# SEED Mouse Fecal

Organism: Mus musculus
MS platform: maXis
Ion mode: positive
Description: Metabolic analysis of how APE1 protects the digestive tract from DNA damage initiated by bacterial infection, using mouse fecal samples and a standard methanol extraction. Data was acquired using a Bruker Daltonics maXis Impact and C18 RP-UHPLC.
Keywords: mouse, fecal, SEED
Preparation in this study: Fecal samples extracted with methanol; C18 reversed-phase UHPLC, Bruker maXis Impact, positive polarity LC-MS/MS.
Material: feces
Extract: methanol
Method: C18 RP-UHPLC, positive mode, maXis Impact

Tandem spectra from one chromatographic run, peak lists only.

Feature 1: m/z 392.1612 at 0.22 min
strong (>30%): 218.983 216.952 200.972 198.940 182.962
medium (5-30%): 336.922 332.966 314.954 297.947 296.942 258.963 240.952 234.961 222.941 220.982 219.984 218.949 202.971 201.976 200.939 190.989 184.960 183.964 172.978 154.967 144.982 138.973 84.960

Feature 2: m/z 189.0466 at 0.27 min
strong (>30%): 129.014 119.030 101.020 83.009
medium (5-30%): 165.035 147.025 143.041 139.040 137.040 121.027 120.032 111.015 103.017 102.021 100.077 85.025 85.006 84.081 84.011
weak (<5%): 166.002 149.022 148.027 144.025 138.042 131.012 130.015 118.046 100.036

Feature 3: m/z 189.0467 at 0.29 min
strong (>30%): 119.030 101.019 83.009
medium (5-30%): 165.035 149.023 147.025 139.038 137.042 131.014 130.017 129.015 121.027 120.030 111.014 103.018 102.021 100.034 85.025 85.008 84.081 84.010
weak (<5%): 144.137 143.040 138.043 113.010 112.016 100.076 72.082

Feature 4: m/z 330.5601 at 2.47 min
strong (>30%): 162.055
medium (5-30%): 282.029 264.018 246.007 238.039 220.028 202.017 190.050 163.058 144.044
weak (<5%): 300.037 265.023 256.049 254.033 247.011 236.026 229.154 224.023 218.013 210.045 208.061 206.012 200.003 192.035 184.006 174.023 148.039 134.059

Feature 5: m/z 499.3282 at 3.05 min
strong (>30%): 497.302 496.300
medium (5-30%): 479.273 468.275 467.274 453.257 422.216 351.178 155.118 112.112
weak (<5%): 499.324 480.275 466.268 454.260 423.218 369.189 325.161 253.088 226.095 225.092 156.122 144.065 136.077 129.138 129.102 110.071 100.076 86.097

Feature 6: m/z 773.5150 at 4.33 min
strong (>30%): 773.514
medium (5-30%): 771.403 543.307 456.290 427.237 397.255 397.181 353.218 343.204 303.169 272.160 270.179 263.138 261.158 254.151 244.130 233.167 229.156 226.123 215.139 201.125 180.104 177.054 159.112 159.091 157.096 116.071 86.097

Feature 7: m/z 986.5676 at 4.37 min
strong (>30%): 986.566 725.440 724.434 611.350 594.327 370.208
medium (5-30%): 726.438 708.413 707.411 706.426 696.439 612.354 596.376 595.329 593.341 583.357 498.268 483.293 481.240 466.268 371.212 355.233 353.181 352.198 263.140 257.124 242.150 214.155

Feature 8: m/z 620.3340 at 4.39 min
strong (>30%): 540.006 472.281 454.270 277.191 206.118
medium (5-30%): 620.333 558.017 541.009 477.989 475.994 473.285 456.266 455.987 455.268 442.271 415.974 413.978 393.972 391.186 363.192 351.962 331.954 307.202 278.194 250.144 250.107 207.120
weak (<5%): 236.128

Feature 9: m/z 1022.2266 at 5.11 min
strong (>30%): 391.285 373.274 355.264
medium (5-30%): 817.582 392.288 374.277 356.267 337.253
weak (<5%): 818.585 393.291 375.281 357.270 338.256 159.117

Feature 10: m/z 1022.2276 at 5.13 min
strong (>30%): 391.284 373.274 355.263
medium (5-30%): 392.287 374.278 356.267 337.253
weak (<5%): 818.583 817.584 393.293 375.281 357.271 338.258 159.117

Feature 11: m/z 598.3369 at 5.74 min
strong (>30%): 208.060 190.049 162.055
medium (5-30%): 163.058
weak (<5%): 355.264 209.068 191.053 181.083 137.097 123.041

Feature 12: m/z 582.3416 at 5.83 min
strong (>30%): 192.065 174.055 146.060
medium (5-30%): 355.263 193.068 175.059 162.055 147.063
weak (<5%): 356.269 337.251 208.059 128.049

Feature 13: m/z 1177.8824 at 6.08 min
strong (>30%): 785.591 375.288 358.281 357.278
medium (5-30%): 787.598 786.594 767.580 393.298 376.292 359.284 339.267
weak (<5%): 768.583 340.271

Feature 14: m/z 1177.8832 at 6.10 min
strong (>30%): 375.288 358.281 357.278
medium (5-30%): 786.594 785.590 767.580 376.292 359.285 339.268
weak (<5%): 787.597 768.583 393.299 340.271

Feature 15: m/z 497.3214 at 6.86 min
strong (>30%): 497.321
medium (5-30%): 184.072 131.070
weak (<5%): 495.307 478.324 258.111 251.124 237.113 221.116 209.080 193.123 193.084 185.077 179.066 173.131 155.010 137.096 125.061 124.998 123.079 123.041 121.100 119.084 109.100 104.107 97.064 95.085 81.069

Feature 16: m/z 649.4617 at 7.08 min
strong (>30%): 649.465
medium (5-30%): 647.448 647.403 646.426 353.157 337.227 335.216 329.155 277.213 251.126 221.113 209.080 197.075 181.082 123.080 123.040 121.065 115.076 113.059 95.085
weak (<5%): 353.227 353.196 351.167 295.148 271.114 255.120 223.098 137.096

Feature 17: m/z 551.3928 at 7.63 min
strong (>30%): 374.757 374.255 337.203 319.192 197.118 131.001
medium (5-30%): 393.227 375.256 355.214 338.208 337.272 320.195 271.112 263.233 243.140 209.078 206.123 197.076 195.100 193.082 181.081 149.010 137.056 123.041 121.101 95.086
weak (<5%): 237.107 167.022

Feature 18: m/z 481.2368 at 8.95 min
strong (>30%): 481.239 479.289 479.257 293.131 277.138 251.123 237.108 235.130 197.075 195.096 193.082 181.078 179.102 179.065 177.088 165.051 163.071 153.054 149.130 137.096 137.056 123.080 123.040 121.101 121.061 109.099 97.065 95.084

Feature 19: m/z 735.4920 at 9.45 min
strong (>30%): 733.562 403.187 329.152 283.112 267.116 255.116 253.099 251.123 237.107 223.091 211.092 197.075 195.097 193.085 181.081 179.067 177.108 175.129 147.101 137.057 133.084 123.077 123.040 117.089 115.074 99.079 97.063 89.059

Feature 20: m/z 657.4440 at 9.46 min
strong (>30%): 329.152 313.158 295.148 223.091 209.079 197.075 195.096 193.081 181.081 179.064 137.056 123.040
medium (5-30%): 655.353 505.324 447.283 385.178 369.181 357.141 341.154 339.136 325.153 323.139 291.151 283.109 255.117 235.127 221.113 123.078

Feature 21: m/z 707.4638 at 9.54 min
strong (>30%): 707.462
medium (5-30%): 705.382 403.193 393.203 387.188 385.182 329.152 311.143 309.171 295.152 255.118 237.109 233.171 223.091 221.113 211.091 197.076 195.099 183.063 181.082 179.106 179.068 175.130 163.071 137.055 133.085 123.041 117.089

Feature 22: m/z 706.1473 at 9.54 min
strong (>30%): 703.502 703.386 702.454 621.421 403.193 387.198 385.180 343.172 329.154 255.120 237.106 235.131 223.092 211.092 209.077 197.078 195.099 193.083 183.061 181.083 179.102 175.132 137.056 133.083 123.042 117.089 99.080
medium (5-30%): 369.189

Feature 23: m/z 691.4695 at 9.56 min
strong (>30%): 689.507 689.439 387.195 385.179 369.186 329.154 255.119 237.109 211.093 209.076 197.076 195.100 193.080 181.083 179.106 177.111 175.132 137.055 123.041 117.090 115.075
medium (5-30%): 688.437 688.112 313.159 235.130 191.066 179.067 123.078

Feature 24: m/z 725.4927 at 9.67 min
strong (>30%): 723.464 723.353 722.466 425.208 381.183 367.167 341.157 295.149 271.112 251.122 237.108 235.131 223.093 211.091 209.078 197.077 195.098 181.081 177.112 177.086 175.130 137.057 133.083 123.040 117.090 115.074 89.058 87.044

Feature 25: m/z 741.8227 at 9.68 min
strong (>30%): 741.820
medium (5-30%): 739.368 387.195 385.181 369.183 345.144 341.156 329.154 309.128 269.134 255.120 253.105 237.108 211.094 209.077 197.077 195.098 193.081 183.060 181.082 179.065 177.112 137.056 133.085 123.080 123.041 117.088 89.059

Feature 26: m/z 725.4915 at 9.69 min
strong (>30%): 723.459 723.364 722.465 685.432 409.218 329.157 311.148 295.151 271.113 255.118 253.101 251.124 237.108 223.093 211.094 209.077 197.077 195.099 193.082 181.082 179.065 177.110 137.056 133.084 123.080 123.040 117.090 89.060

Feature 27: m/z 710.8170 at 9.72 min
strong (>30%): 403.191 385.180 369.187 349.192 329.156 325.160 271.112 255.117 237.109 223.092 211.093 197.076 195.097 181.081 137.057 123.040
medium (5-30%): 447.289 381.184 337.157 330.162 309.166 267.117 209.078 175.131 133.085 117.089 97.064 89.059

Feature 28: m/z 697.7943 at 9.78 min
strong (>30%): 697.791
medium (5-30%): 447.291 381.184 341.154 329.155 325.157 323.142 311.143 295.149 267.116 255.118 237.108 209.076 197.078 181.083 179.067 137.055 123.041
weak (<5%): 505.332 313.161 309.161 281.133 251.125 235.128 211.092 195.097 179.103 175.133

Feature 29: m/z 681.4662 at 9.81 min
strong (>30%): 679.452 329.154 295.151 253.104 237.107 223.091 211.093 209.076 197.078 195.095 181.083 137.055 123.041
medium (5-30%): 679.354 621.420 447.287 377.217 369.185 365.191 319.174 309.127 267.117 255.118 251.123 235.128 133.084 123.080 117.090

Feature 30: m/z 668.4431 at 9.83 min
strong (>30%): 668.441
medium (5-30%): 363.170 329.153 313.159 295.149 293.135 255.117 237.108 221.110 209.076 197.076 195.097 193.085 181.081 179.065 137.055 123.080 123.040 117.090
weak (<5%): 505.333 365.189 353.189 325.158 311.298 279.118 251.087 179.104 165.052

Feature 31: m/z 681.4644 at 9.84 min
strong (>30%): 679.443 679.329 678.445 369.183 341.155 329.153 271.110 255.117 253.101 237.106 211.092 197.078 195.098 193.083 181.081 163.073 137.056 123.040 117.090
medium (5-30%): 365.159 343.174 323.144 307.150 277.137 267.116 235.124 223.091 165.090

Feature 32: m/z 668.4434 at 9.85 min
strong (>30%): 668.440
medium (5-30%): 351.178 329.154 325.158 323.143 313.159 309.162 295.148 283.110 255.116 253.139 253.103 251.122 237.109 209.075 197.078 195.097 193.082 181.082 179.066 177.086 137.055 123.039
weak (<5%): 409.218 365.190 337.163 311.299 211.089

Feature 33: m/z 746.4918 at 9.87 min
strong (>30%): 746.488
medium (5-30%): 403.191 387.194 385.177 341.152 329.150 295.149 255.119 253.100 237.107 211.094 209.075 197.078 193.080 181.082 177.111 147.100 137.056 133.085 123.040 117.090 99.080
weak (<5%): 743.606 447.275 267.116 195.098 191.125 175.129

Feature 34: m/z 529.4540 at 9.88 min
strong (>30%): 529.454
medium (5-30%): 527.437 209.077 197.078 181.081 137.056 123.040
weak (<5%): 527.388 329.154 283.111 267.118 255.117 253.139 253.102 251.122 239.085 237.108 235.130 223.090 221.113 211.090 195.096 193.082 179.101 165.051 123.078 121.062 107.085

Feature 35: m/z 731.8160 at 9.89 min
strong (>30%): 731.814
medium (5-30%): 729.586 399.191 369.184 329.154 255.117 223.091 211.093 209.078 197.076 181.080 177.110 137.055 133.084 123.041 115.074 89.060
weak (<5%): 729.403 425.211 387.194 385.178 341.155 253.104 237.105 221.114 195.099 193.082 147.100

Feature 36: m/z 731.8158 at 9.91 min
strong (>30%): 731.813
medium (5-30%): 729.591 329.154 311.145 255.118 237.107 211.091 197.076 195.098 181.082 177.111 137.057 133.085 123.041
weak (<5%): 447.279 425.209 387.194 385.180 295.149 271.112 267.120 209.077 193.081 179.106 177.086 123.079 115.074 99.080

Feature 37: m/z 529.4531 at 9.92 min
strong (>30%): 529.453
medium (5-30%): 527.435 527.394 237.108 209.075 197.076 195.098 193.083 181.081 137.055 123.040
weak (<5%): 527.224 341.158 329.159 281.132 271.116 267.117 255.121 253.100 251.121 223.093 211.091 183.062 179.068 165.052 163.070 139.071 123.080

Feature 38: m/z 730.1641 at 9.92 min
strong (>30%): 727.577 726.805 679.447 447.282 425.210 387.195 369.183 329.155 311.148 309.163 295.148 255.119 253.103 237.107 211.092 209.077 197.078 195.096 193.080 183.061 181.082 177.110 175.131 137.057 133.084 123.040 117.090 115.074

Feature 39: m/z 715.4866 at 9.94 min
strong (>30%): 713.615 713.555 713.352 712.137 702.399 670.408 669.399 454.277 447.288 341.155 329.153 313.159 283.113 267.116 255.120 237.107 223.093 211.092 209.075 197.076 195.098 193.082 181.081 175.131 137.056 123.040 117.089 89.059

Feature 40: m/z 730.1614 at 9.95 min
strong (>30%): 727.588 726.807 726.467 563.371 505.328 385.184 369.182 349.179 329.153 311.146 267.116 255.117 251.123 237.105 223.093 211.090 209.076 197.076 195.098 193.083 183.060 181.080 179.103 177.085 137.056 133.085 123.040 89.058

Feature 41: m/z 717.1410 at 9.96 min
strong (>30%): 717.138
medium (5-30%): 715.570 702.398 403.189 329.158 255.118 251.122 237.106 235.128 211.092 209.076 197.077 195.099 193.083 181.082 137.056 133.085 123.040
weak (<5%): 715.330 703.409 563.371 415.190 399.192 343.169 183.062 179.065 117.090 89.059

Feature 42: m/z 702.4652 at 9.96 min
strong (>30%): 702.462
medium (5-30%): 699.554 699.485 698.979 341.155 329.152 267.118 255.118 253.103 251.123 209.077 197.076 195.097 181.082 137.055 123.040
weak (<5%): 700.549 403.191 387.193 385.181 343.170 311.145 237.107 235.129 211.091 193.082 133.084 115.075

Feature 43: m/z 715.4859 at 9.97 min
strong (>30%): 713.558 713.370 711.441 702.400 669.399 447.285 397.182 385.181 367.211 341.152 329.155 311.142 255.118 253.101 239.125 237.107 223.093 211.092 209.076 197.075 195.099 181.082 179.067 137.056 133.084 123.040 117.089 99.080

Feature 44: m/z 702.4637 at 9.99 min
strong (>30%): 702.461
medium (5-30%): 699.539 329.152 267.117 255.118 237.108 223.091 209.074 197.075 195.096 193.082 181.080 137.056 123.040
weak (<5%): 699.486 621.414 490.305 399.193 397.178 387.192 385.174 341.155 211.092 179.105 175.132 138.064 133.084 117.088

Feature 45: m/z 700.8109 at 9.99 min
strong (>30%): 698.979 698.477 697.448 387.196 385.179 369.183 341.151 329.153 325.156 311.144 267.119 255.118 237.106 223.091 209.076 197.076 195.096 193.082 183.060 181.082 179.065 175.130 137.056 123.079 123.040 117.089
medium (5-30%): 447.289 211.092

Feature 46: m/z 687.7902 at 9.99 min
strong (>30%): 687.786
medium (5-30%): 685.565 685.435 385.179 329.153 267.115 255.119 251.121 237.105 235.128 211.090 209.076 197.076 195.098 193.080 181.081 137.055 123.040
weak (<5%): 627.528 353.154 325.159 313.159 311.146 271.111 253.139 253.102 179.102 117.089

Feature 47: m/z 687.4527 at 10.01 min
strong (>30%): 687.452
medium (5-30%): 685.564 685.427 385.178 329.154 325.160 313.159 295.147 255.117 253.100 237.108 209.076 197.077 195.097 183.061 181.081 179.067 137.055 123.040 117.089
weak (<5%): 447.286 389.247 369.184 341.153 267.116 221.112 193.081 97.065

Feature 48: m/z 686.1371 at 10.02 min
strong (>30%): 683.614 683.338 679.453 468.292 425.209 385.181 383.198 381.185 369.184 341.155 329.153 313.159 311.141 295.147 255.119 253.137 251.125 237.109 209.076 197.076 195.098 193.082 181.082 179.106 137.056 123.040 117.089
medium (5-30%): 627.523

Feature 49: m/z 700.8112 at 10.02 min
strong (>30%): 385.178 341.151 329.152 255.116 253.102 209.075 197.076 195.098 181.081 137.055 123.040
medium (5-30%): 387.192 381.179 327.135 325.158 313.160 295.148 293.132 271.109 267.116 251.122 237.109 211.091 193.080 183.060 179.103 133.085 117.091

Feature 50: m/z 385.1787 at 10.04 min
strong (>30%): 255.118 197.076 183.062 181.082 123.039
medium (5-30%): 385.184 383.198 295.145 253.102 237.106 225.070 195.097 193.079 179.100 179.065 177.085 165.048 164.078 139.073 138.064 137.095 137.055 135.077 125.020 123.078 122.031 121.061 109.101

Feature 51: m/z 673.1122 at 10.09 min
strong (>30%): 673.111 671.377
medium (5-30%): 671.547 613.514 505.331 447.287 387.193 385.182 369.184 367.168 353.153 341.154 329.152 313.159 311.144 295.151 269.134 255.118 253.102 237.105 211.095 209.074 197.076 195.096 183.059 181.081 137.056 123.040
